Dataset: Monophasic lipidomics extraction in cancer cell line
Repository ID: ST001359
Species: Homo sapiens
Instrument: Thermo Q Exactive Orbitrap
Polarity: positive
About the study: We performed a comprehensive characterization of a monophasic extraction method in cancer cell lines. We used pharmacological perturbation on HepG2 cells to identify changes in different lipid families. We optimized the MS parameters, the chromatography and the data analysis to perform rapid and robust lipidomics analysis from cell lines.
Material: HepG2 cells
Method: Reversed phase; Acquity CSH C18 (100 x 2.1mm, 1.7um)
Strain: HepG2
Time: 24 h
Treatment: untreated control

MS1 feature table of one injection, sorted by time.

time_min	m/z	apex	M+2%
7.26	496.472	7.7e5	-
7.26	583.579	2.3e5	-
7.27	764.520	2.4e6	13
7.27	838.495	1.1e6	13
7.27	478.461	5.4e5	-
7.27	805.639	3.2e5	-
7.27	719.049	3.1e5	-
7.27	831.599	3.0e5	-
7.27	718.043	2.1e5	-
7.28	601.519	4.8e6	9
7.28	828.549	1.2e6	-
7.28	844.582	8.8e5	-
7.28	748.548	8.5e5	-
7.28	757.499	7.3e5	-
7.28	860.474	4.6e5	-
7.28	898.492	4.0e5	-
7.28	840.563	2.9e5	-
7.28	757.464	2.2e5	-
7.30	822.527	5.0e6	16
7.30	883.529	4.1e6	-
7.30	1197.747	3.2e6	8
7.30	861.548	3.0e6	-
7.30	772.513	1.6e6	13
7.30	776.582	1.4e6	12
7.30	905.515	7.7e5	-
7.30	899.503	5.5e5	-
7.30	877.517	5.2e5	-
7.30	814.603	2.6e5	-
7.31	756.017	2.4e5	-
7.31	674.554	2.4e5	-
7.32	844.509	6.7e5	30
7.32	1025.475	2.8e5	-
7.32	1003.485	2.5e5	-
7.32	430.862	2.0e5	-
7.33	714.544	4.3e5	-
7.33	676.490	3.8e5	-
7.33	452.844	3.1e5	-
7.33	262.907	3.0e5	-
7.34	750.508	3.3e6	-
7.34	766.559	1.7e6	-
